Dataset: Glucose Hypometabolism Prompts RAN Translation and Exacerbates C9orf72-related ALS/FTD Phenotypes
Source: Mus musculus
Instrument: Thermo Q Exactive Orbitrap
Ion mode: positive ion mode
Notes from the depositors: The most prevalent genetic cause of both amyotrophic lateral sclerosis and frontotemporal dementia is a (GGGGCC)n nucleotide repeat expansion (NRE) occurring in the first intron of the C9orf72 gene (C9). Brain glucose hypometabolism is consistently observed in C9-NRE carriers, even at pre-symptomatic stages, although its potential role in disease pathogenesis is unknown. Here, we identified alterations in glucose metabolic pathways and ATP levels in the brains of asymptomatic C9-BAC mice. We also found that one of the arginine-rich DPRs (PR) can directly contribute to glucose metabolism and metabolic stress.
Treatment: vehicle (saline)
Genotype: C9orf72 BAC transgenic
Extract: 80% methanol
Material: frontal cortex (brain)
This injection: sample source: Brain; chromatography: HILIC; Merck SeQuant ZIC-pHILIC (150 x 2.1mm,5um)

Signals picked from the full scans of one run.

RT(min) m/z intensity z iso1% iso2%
13.17 83.060 2.1e6 - - -
13.17 386.046 4.7e5 1 11 -
13.19 364.064 7.1e6 1 10 2
13.21 152.056 5.0e5 1 7 -
13.30 584.087 7.8e5 1 17 5
13.30 278.062 4.2e5 1 7 -
13.36 261.036 4.9e5 1 8 -
13.44 74.096 4.1e5 - - -
13.49 277.102 2.3e7 1 11 2
13.49 299.084 5.9e5 1 11 -
13.59 83.060 2.1e6 - - -
13.59 130.159 1.5e6 - - -
13.72 191.138 4.2e5 1 9 -
13.75 171.149 7.4e5 - - -
13.77 83.060 1.7e6 - - -
13.77 613.157 8.8e5 1 26 9
13.92 189.134 4.6e5 - - -
13.95 156.076 6.0e5 1 8 -
14.06 116.070 5.7e5 1 6 -
14.06 238.037 5.5e5 1 8 4
14.08 133.097 1.2e6 1 5 -
14.10 161.128 2.5e6 - - -
14.19 246.180 2.0e6 1 12 -
14.23 327.079 3.2e6 1 12 2
14.23 631.168 1.0e6 1 24 7
14.25 305.097 7.5e6 1 12 2
14.29 171.149 7.7e5 - - -
14.33 162.131 1.1e6 - - -
14.33 355.017 9.5e5 1 8 3
14.40 161.128 1.3e7 - - -
14.40 144.101 1.9e6 1 7 -
14.62 444.030 7.9e5 1 12 3
14.66 171.149 7.5e5 - - -
14.68 338.029 4.6e5 1 9 5
14.82 118.086 1.5e6 - - -
14.91 171.149 7.6e5 - - -
14.95 156.076 6.1e5 - - -
14.97 136.061 5.9e5 - - -
15.00 114.091 1.4e6 - - -
15.04 130.086 2.8e6 1 6 -
